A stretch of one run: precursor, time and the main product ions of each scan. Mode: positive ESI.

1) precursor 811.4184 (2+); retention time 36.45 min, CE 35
strong (>30%): 679.8190 736.6010
medium (5-30%): 666.0931 680.5488 723.0972 737.4776 788.1329 793.2233 1164.5031 1165.5957

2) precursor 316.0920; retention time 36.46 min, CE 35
strong (>30%): 189.2428 242.0075 245.9395 260.8808 273.1261 274.0327 288.3579 294.3663 296.0918 309.0016

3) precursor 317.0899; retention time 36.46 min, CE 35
strong (>30%): 298.1868
medium (5-30%): 263.2695 271.2926 280.2873
weak (<5%): 270.2114

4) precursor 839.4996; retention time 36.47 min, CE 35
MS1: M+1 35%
strong (>30%): 613.4666
medium (5-30%): 595.4650 810.7007 811.4831 821.5952
weak (<5%): 521.4871

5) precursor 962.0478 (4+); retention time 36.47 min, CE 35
strong (>30%): 879.2811 916.9129 1091.7480 1124.7554
medium (5-30%): 572.2431 846.0811 1037.3356 1096.1804 1118.3101 1209.3191

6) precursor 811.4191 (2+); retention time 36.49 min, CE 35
strong (>30%): 680.5150 736.6180
medium (5-30%): 666.5181 679.7802 722.5977 737.5413 788.1099 1164.5061 1165.6213 1221.5659

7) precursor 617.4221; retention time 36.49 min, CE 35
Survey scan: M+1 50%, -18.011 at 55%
strong (>30%): 525.3422
medium (5-30%): 221.2468 581.3919 599.3352
weak (<5%): 233.1723

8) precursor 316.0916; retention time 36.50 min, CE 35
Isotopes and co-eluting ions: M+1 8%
strong (>30%): 260.9834 273.1110 275.1313 297.9758
medium (5-30%): 175.1243 177.0446 256.1218 279.1243 288.3131 308.1703

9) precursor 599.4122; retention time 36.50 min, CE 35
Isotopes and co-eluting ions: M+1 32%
strong (>30%): 221.1273 391.2990 507.2977 581.4072
medium (5-30%): 203.1163 209.2675 247.2624 299.3071 419.2880 427.3636

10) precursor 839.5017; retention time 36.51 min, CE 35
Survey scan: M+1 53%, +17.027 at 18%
strong (>30%): 613.4415
medium (5-30%): 521.5474 595.5112 810.7576 821.5673
weak (<5%): 539.5863 811.6612

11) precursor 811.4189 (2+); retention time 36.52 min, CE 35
strong (>30%): 680.0527 736.5939
medium (5-30%): 666.0613 681.0381 723.0651 737.5374 788.1546 793.6142 1164.5859 1165.6040

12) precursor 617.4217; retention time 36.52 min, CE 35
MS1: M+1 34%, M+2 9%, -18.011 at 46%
strong (>30%): 525.3602
medium (5-30%): 221.2393 581.3138 599.4492
weak (<5%): 364.2291 511.4942

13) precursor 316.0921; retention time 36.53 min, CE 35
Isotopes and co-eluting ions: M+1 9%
strong (>30%): 245.0370 261.2877 272.8965 274.1227 275.0383 286.1860 288.3475 298.1768 299.0375 308.1416

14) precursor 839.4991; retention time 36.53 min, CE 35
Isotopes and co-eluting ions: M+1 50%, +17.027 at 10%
strong (>30%): 613.4187
medium (5-30%): 521.5450 595.4162 810.7416 811.4865 821.4910
weak (<5%): 559.0641

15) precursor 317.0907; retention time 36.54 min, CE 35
strong (>30%): 298.1222
medium (5-30%): 263.2960 280.3328

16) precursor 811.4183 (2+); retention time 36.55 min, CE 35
strong (>30%): 680.1064 736.6015
medium (5-30%): 666.0594 723.0680 737.5350 788.1429 793.5994 1065.4916 1164.6034 1165.5847

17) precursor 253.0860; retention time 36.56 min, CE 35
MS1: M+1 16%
strong (>30%): 151.0298
medium (5-30%): 129.1107 152.0853 197.1969 225.0690 238.1154

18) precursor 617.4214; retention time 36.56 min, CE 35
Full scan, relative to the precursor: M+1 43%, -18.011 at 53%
strong (>30%): 525.3130
medium (5-30%): 221.1418 581.4555 599.3788
weak (<5%): 364.1486

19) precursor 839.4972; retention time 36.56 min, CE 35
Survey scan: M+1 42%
strong (>30%): 613.4263
medium (5-30%): 595.4413 810.7057 811.3511 821.3578
weak (<5%): 521.5524

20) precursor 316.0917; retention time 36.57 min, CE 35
strong (>30%): 188.1705 260.9996 263.0521 270.1259 272.9614 274.0526 280.3027 288.2051 297.3655 298.2659

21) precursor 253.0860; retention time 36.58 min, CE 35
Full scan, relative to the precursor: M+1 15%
strong (>30%): 151.0938
medium (5-30%): 129.1064 197.2524 225.0210 238.2077
weak (<5%): 226.0681

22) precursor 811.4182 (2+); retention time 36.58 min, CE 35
strong (>30%): 736.6011
medium (5-30%): 666.1113 679.8628 680.5659 722.6522 737.5569 788.1620 1065.5199 1164.5874 1165.5950

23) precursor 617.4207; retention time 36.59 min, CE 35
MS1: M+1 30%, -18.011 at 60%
strong (>30%): 525.3739
medium (5-30%): 221.1578 581.4966 599.4744
weak (<5%): 233.2224 364.3538

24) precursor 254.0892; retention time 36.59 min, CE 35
strong (>30%): 151.0140 152.1249
medium (5-30%): 130.0852 226.1401 238.2184 239.1556
weak (<5%): 195.1160

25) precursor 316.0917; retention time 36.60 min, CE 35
strong (>30%): 261.1163 280.2548 298.3177
medium (5-30%): 214.2274 270.2114 272.0665 273.0511 274.9471 295.2447 306.7975

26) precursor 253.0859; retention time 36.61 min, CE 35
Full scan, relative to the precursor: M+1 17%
strong (>30%): 151.1121
medium (5-30%): 129.1402 152.8802 197.2085 238.2546
weak (<5%): 123.1018 152.0403 193.8316 239.2048

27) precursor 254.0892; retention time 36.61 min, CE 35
strong (>30%): 151.0572 152.0842
medium (5-30%): 105.9505 129.1045 130.0371 153.1058 168.1297 225.1260 226.1823 238.8295

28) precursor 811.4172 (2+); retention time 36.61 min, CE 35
strong (>30%): 736.6183
medium (5-30%): 666.0782 679.8455 680.5579 722.7134 737.5309 788.5717 793.5472 1164.5674 1165.6406

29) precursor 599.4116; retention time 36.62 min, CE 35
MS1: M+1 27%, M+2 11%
strong (>30%): 221.2056 507.2736 581.4585
medium (5-30%): 203.1586 207.2056 247.0926 299.2667 391.2222 419.2958 427.2458

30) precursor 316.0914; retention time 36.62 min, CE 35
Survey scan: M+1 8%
strong (>30%): 280.3118 298.2422
medium (5-30%): 260.8404 270.2567 295.2337
weak (<5%): 274.3354

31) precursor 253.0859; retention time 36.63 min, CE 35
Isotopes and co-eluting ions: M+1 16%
strong (>30%): 151.1123
medium (5-30%): 129.1098 238.2251 239.1492

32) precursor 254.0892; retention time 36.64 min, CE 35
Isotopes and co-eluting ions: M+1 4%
strong (>30%): 151.0013 152.0770
medium (5-30%): 130.1667 226.1267 239.1569

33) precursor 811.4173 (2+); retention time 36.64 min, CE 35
strong (>30%): 736.5572
medium (5-30%): 666.0576 679.8306 680.5571 723.1247 737.5297 788.1562 1065.4858 1164.5592 1165.5884

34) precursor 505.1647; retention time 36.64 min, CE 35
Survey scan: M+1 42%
strong (>30%): 253.0579
medium (5-30%): 473.1077 487.3340

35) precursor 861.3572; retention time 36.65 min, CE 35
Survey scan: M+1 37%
strong (>30%): 583.4230 601.2234 635.6317 843.4172
medium (5-30%): 301.0629 635.0069 813.0576 814.2817 824.0261 846.1660

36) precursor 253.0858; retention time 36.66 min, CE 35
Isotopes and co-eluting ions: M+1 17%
strong (>30%): 151.1376
medium (5-30%): 129.1226 152.0637 185.0911 225.0329 238.1540 239.2197
weak (<5%): 179.0387

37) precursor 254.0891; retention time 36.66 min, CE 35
strong (>30%): 151.0314 152.0453
medium (5-30%): 129.9902 153.1657 198.0624 226.1181 239.0697
weak (<5%): 238.0446

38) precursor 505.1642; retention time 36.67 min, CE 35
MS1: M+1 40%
strong (>30%): 253.1791 487.2576 489.0484
medium (5-30%): 259.2050 459.3083 462.7634 472.9200 486.3259 490.0550 491.0557

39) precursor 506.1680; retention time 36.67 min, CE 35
strong (>30%): 253.1006 254.1148
weak (<5%): 474.3444 488.4469

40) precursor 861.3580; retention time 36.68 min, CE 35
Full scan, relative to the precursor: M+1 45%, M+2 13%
strong (>30%): 601.3387 635.4736
medium (5-30%): 380.7496 583.2517 609.0767 786.4468 815.1080 829.9160 835.5727 843.3839

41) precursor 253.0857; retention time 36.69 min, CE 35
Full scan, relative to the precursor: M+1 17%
strong (>30%): 151.1107
medium (5-30%): 185.1085 225.0881 238.1216 239.1527 253.0840

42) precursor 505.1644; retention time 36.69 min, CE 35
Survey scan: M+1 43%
strong (>30%): 249.1568 253.1391 325.0879 374.9929 395.0710 415.1781 459.0363 486.2047 487.5193 489.0738

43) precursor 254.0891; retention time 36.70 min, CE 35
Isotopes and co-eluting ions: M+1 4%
strong (>30%): 151.0223 152.0986 226.1190
medium (5-30%): 130.0091 153.0474 184.8628 186.1422 198.1207 239.1073 240.2428

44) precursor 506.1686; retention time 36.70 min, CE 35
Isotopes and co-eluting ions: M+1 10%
strong (>30%): 253.1329 254.1775

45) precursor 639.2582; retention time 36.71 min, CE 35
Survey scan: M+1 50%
strong (>30%): 253.0970

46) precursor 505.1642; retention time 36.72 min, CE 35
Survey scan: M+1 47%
strong (>30%): 253.1357
medium (5-30%): 487.1861
weak (<5%): 472.7885 488.8073

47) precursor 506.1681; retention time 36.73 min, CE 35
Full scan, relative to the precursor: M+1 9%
strong (>30%): 253.1334 254.1663

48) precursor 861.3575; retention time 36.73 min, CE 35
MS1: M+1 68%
strong (>30%): 600.8055 609.1651 635.5103 699.4384 734.6053 842.6791 843.4492
medium (5-30%): 583.0552 601.4417 661.4683

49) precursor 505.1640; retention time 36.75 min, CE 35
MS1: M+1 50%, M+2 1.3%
strong (>30%): 253.0995

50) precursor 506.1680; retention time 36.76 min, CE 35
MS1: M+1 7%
strong (>30%): 253.0814 254.0950

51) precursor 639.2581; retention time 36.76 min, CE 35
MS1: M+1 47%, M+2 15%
strong (>30%): 253.1022

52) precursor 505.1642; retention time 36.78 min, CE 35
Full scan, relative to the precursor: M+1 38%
strong (>30%): 253.1475 433.2090 487.0667 489.1772
medium (5-30%): 264.8032 283.0893 406.0561 442.9832 489.9196 490.7620

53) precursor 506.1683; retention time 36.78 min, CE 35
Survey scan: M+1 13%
strong (>30%): 253.0907 254.0858

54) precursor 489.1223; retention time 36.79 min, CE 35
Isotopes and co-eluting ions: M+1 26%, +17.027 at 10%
strong (>30%): 253.1012
medium (5-30%): 442.0870 443.1434

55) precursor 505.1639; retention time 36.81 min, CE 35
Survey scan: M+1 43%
strong (>30%): 253.2171 487.3291
medium (5-30%): 321.1384 331.2444 332.7824 398.4471 422.8109 486.4409 489.5097 490.2013

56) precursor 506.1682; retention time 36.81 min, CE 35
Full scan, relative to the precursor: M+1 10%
strong (>30%): 253.0665 254.1665 416.4551 417.9095 441.3415 462.2437 487.3770 488.1292 490.3096 497.2127

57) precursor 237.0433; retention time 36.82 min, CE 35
strong (>30%): 86.0950 87.0822
medium (5-30%): 166.1598

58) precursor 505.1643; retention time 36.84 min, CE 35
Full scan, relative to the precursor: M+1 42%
strong (>30%): 253.0798
medium (5-30%): 486.7359 489.1652
weak (<5%): 303.1949

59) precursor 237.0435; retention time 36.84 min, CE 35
strong (>30%): 86.1088
medium (5-30%): 166.1547

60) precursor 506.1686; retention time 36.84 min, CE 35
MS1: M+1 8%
strong (>30%): 253.1718 254.2484 448.3920 474.2190 487.9134 490.1234 490.8184
medium (5-30%): 410.2304 433.5100 443.0992

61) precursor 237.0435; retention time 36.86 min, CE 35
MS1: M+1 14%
strong (>30%): 86.0948 87.0906
medium (5-30%): 166.1261

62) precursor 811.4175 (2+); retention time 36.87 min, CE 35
strong (>30%): 680.1084 736.6047
medium (5-30%): 666.0295 680.9885 722.3943 723.0543 737.5222 788.1273 1164.5453 1165.5797

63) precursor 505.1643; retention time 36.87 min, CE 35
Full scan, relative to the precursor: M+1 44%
strong (>30%): 253.1421 303.1140 473.1089 487.0423 489.1599 490.8167
medium (5-30%): 413.1828 463.7133 488.1466 489.8900

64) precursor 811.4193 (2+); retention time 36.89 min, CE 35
strong (>30%): 680.4957 736.5682
medium (5-30%): 666.0634 679.8495 722.5975 737.5134 788.1152 1065.4906 1164.5872 1165.6179

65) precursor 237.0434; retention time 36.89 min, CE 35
strong (>30%): 86.1036 87.0988
medium (5-30%): 166.1079

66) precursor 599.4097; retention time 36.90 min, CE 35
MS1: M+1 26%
strong (>30%): 221.1785 391.3449 507.4033 581.3670
medium (5-30%): 203.2117 207.0736 247.2169 299.2170 419.3877 427.3113

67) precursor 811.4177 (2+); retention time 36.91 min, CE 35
strong (>30%): 680.0568 736.6429
medium (5-30%): 665.8655 681.0004 722.6319 737.6483 788.1236 793.3997 1164.5308 1165.5928

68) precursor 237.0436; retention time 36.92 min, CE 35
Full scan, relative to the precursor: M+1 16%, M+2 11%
strong (>30%): 86.0735 87.0545
medium (5-30%): 166.0188

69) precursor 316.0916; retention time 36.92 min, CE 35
strong (>30%): 260.9285 286.8482 288.1008 298.2317
medium (5-30%): 191.2454 202.9627 259.3140 261.8110 273.0872 297.1805

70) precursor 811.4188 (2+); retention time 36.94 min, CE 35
strong (>30%): 680.0710 736.5822
medium (5-30%): 681.0380 722.6404 737.5024 787.8244 788.5686 1065.5482 1164.5405 1165.5400

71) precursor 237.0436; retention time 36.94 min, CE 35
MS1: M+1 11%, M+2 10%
strong (>30%): 86.1012 87.1149
medium (5-30%): 166.1534

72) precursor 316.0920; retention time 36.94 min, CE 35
strong (>30%): 261.0270 287.9645 293.0250 297.3063 298.2284
medium (5-30%): 134.0586 250.1159 272.2469 281.1075 307.9166

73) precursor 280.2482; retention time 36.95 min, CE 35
strong (>30%): 249.0687 264.9909

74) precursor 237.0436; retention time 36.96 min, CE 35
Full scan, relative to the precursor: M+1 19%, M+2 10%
strong (>30%): 86.0713 87.1082
medium (5-30%): 166.1216

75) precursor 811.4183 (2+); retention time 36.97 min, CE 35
strong (>30%): 680.5260 736.6019
medium (5-30%): 666.0622 679.8380 723.0914 737.4858 788.1348 1164.6073 1165.6467 1221.5100

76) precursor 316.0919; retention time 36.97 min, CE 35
strong (>30%): 298.3194
medium (5-30%): 261.0401 272.1368 273.1871 274.9933 280.2267 288.0523 306.9921
weak (<5%): 188.1460 248.0787

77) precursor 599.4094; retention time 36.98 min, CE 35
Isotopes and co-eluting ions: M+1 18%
strong (>30%): 221.2258 391.3260 507.4429 581.3676
medium (5-30%): 203.2139 247.2296 299.2719 419.2576 427.2692 563.3242

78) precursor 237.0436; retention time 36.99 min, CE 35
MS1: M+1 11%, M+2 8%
strong (>30%): 86.1082 87.1039
medium (5-30%): 166.1055
weak (<5%): 167.1895

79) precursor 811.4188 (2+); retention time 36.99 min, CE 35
strong (>30%): 680.4983 736.6058
medium (5-30%): 665.9974 679.7883 722.6267 737.4872 788.0434 793.1239 1164.5840 1165.5374

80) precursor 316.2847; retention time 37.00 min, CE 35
strong (>30%): 298.3156
medium (5-30%): 260.8677 271.2701 278.7905 279.9724 288.1474 299.2489 306.8405 308.2526 314.1328

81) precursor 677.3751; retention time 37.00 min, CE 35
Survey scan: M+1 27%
strong (>30%): 440.4894 441.1274 441.8727 443.1151 558.9030
medium (5-30%): 425.0359 483.1633 556.7863 557.9142 659.1253

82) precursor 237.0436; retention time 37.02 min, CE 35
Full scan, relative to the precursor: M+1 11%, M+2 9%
strong (>30%): 86.0824 87.1079
medium (5-30%): 166.0662 167.1942

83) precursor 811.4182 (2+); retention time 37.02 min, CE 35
strong (>30%): 680.0643 736.6028
medium (5-30%): 665.7645 666.5143 681.0178 722.6036 737.5645 788.1041 1164.5339 1165.5470

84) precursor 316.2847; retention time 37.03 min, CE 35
strong (>30%): 298.1725
medium (5-30%): 263.1856 272.7658 280.2979 294.3270
weak (<5%): 271.9158 288.2865 300.2996 306.7983

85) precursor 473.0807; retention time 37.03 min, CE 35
strong (>30%): 147.1037 162.9591 236.7668 427.0343
medium (5-30%): 235.9850 455.2652 457.1190

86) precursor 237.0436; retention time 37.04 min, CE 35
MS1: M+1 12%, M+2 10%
strong (>30%): 86.0984
medium (5-30%): 166.0363

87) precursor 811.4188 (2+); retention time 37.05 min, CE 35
strong (>30%): 680.0607 736.5792
medium (5-30%): 665.8204 680.9572 722.6026 737.4892 788.0977 1065.5165 1164.5631 1165.5546

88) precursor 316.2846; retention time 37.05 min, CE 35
strong (>30%): 298.2381
medium (5-30%): 280.3432 288.0756
weak (<5%): 261.0588 273.1798

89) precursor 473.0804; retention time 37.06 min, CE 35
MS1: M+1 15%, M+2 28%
strong (>30%): 147.1017 163.0511 236.7424 427.0213
medium (5-30%): 278.9645

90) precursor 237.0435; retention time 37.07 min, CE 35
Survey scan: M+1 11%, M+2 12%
strong (>30%): 86.0844 87.0803
medium (5-30%): 166.1201
weak (<5%): 167.1236

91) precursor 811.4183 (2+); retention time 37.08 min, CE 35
strong (>30%): 680.0955 736.3538 737.0392 788.1831 1164.6222
medium (5-30%): 665.7896 681.0461 722.5732 1065.5588 1165.6451

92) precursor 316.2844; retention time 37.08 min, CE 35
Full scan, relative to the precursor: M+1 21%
strong (>30%): 260.9313 274.3214 288.1419 289.0372 297.7398 308.0847
medium (5-30%): 117.9735 185.9487 281.1945 284.0513

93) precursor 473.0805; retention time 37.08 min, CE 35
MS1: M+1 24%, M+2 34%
strong (>30%): 147.0934 162.9771 236.0489 427.1056
medium (5-30%): 278.7680 430.4352 455.1658 457.0018 463.4300

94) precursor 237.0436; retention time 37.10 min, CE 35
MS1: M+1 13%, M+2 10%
strong (>30%): 86.0743
medium (5-30%): 166.1684

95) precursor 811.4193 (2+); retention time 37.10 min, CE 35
strong (>30%): 680.4864 736.5856
medium (5-30%): 666.0721 679.8161 722.6738 737.5022 788.0973 1065.4861 1164.5231 1165.5673

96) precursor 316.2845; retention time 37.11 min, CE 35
strong (>30%): 260.9243 273.0824 275.3119 288.1518 296.2335
medium (5-30%): 220.7806 224.1358 243.0979 301.0595 307.0663

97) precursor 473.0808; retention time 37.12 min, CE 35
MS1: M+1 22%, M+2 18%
strong (>30%): 147.0625 163.0580 236.7889 427.0156
medium (5-30%): 236.0253 278.8119 431.0479 455.1419 457.1350
weak (<5%): 413.2432

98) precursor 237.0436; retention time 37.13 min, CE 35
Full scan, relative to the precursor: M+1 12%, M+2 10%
strong (>30%): 86.0810 87.0880
medium (5-30%): 166.0597

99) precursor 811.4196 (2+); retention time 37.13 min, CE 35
strong (>30%): 680.0903 736.4088 737.0365
medium (5-30%): 666.1153 681.0170 722.6418 788.1499 1065.4302 1164.5587 1165.6074

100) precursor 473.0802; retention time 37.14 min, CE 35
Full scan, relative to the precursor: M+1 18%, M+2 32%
strong (>30%): 163.0333 427.1079
medium (5-30%): 147.0545 236.0506 431.2353 454.5017 455.2424 457.1730

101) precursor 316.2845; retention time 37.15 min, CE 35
strong (>30%): 216.0152 246.1970 260.8827 270.1994 272.9549 288.0042 296.2159 298.2126
medium (5-30%): 289.0551 301.2539

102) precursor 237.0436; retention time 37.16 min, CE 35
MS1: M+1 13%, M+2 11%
strong (>30%): 86.1077 87.1218
medium (5-30%): 166.1347

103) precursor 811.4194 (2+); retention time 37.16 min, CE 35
strong (>30%): 680.6005 736.5969
medium (5-30%): 665.7807 666.5498 679.8807 722.6524 737.5497 788.5917 1164.5278 1165.5345

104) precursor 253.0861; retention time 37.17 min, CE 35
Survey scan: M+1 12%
strong (>30%): 151.1064
medium (5-30%): 129.1550 179.0334 225.1411 235.1545 238.2193 245.0373
weak (<5%): 169.0678

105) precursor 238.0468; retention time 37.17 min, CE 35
strong (>30%): 86.1002 87.0689
medium (5-30%): 166.1269 167.1618 196.8872 202.0059 207.0521

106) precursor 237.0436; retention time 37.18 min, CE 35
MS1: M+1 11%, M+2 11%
strong (>30%): 166.1101
medium (5-30%): 151.0215 177.1622 219.2196 221.0292

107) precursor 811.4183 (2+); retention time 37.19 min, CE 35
strong (>30%): 736.5945
medium (5-30%): 679.9125 680.5393 723.0197 737.5547 787.8450 788.5064 1065.4922 1164.5026 1165.5115

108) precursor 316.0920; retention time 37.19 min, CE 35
strong (>30%): 151.0901 241.9670 260.0037 260.9954 269.9261 272.0976 272.9120 273.7305 288.0443 298.3546

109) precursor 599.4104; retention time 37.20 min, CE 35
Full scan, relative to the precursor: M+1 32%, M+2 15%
strong (>30%): 221.0991 507.4030
medium (5-30%): 203.2310 247.2072 299.2746 365.2798 391.3016 419.4030 427.4330 581.2980

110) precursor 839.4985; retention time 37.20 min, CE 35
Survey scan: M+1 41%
strong (>30%): 613.4833
medium (5-30%): 521.3189 595.4406 810.8271 821.4879
weak (<5%): 811.5806

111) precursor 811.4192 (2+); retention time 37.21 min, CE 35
strong (>30%): 680.1185 736.3035 737.0300
medium (5-30%): 666.5475 680.9940 722.6092 788.4955 793.1530 1164.5312 1165.5239

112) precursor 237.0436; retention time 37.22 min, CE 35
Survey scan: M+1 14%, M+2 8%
strong (>30%): 86.0776 87.0772
medium (5-30%): 166.0528

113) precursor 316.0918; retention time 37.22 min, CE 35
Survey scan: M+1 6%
strong (>30%): 260.9599 297.2749 298.2299 301.2385 308.2940
medium (5-30%): 158.9920 272.3291 279.2653 292.9269 294.2001

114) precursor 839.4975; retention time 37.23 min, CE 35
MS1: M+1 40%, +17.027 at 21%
strong (>30%): 613.4235
medium (5-30%): 595.5082 810.7171 811.4895 821.4689
weak (<5%): 521.5099 558.9913

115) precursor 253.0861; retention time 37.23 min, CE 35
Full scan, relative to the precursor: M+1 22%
strong (>30%): 151.0767
medium (5-30%): 129.0114 152.0279 157.1272 235.2889 238.2232
weak (<5%): 197.1963

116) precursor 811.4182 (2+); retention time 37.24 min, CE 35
strong (>30%): 680.5424 736.5615
medium (5-30%): 666.0770 679.7962 722.3900 723.1373 737.4647 788.1458 1164.5378 1165.5298

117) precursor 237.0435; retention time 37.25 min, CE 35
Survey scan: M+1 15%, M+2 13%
strong (>30%): 86.0843 87.0948
medium (5-30%): 166.1735

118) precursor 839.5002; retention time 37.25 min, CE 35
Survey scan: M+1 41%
strong (>30%): 613.4716
medium (5-30%): 595.5018 810.7552 811.5090 821.3995
weak (<5%): 521.3242 539.3646

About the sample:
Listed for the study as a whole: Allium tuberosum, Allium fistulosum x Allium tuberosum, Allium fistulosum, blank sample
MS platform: LTQ-FT (Thermo Fisher Scientific)
This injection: tissue: leaf; organism: Allium tuberosum; cultivar: Kinumidori
Study: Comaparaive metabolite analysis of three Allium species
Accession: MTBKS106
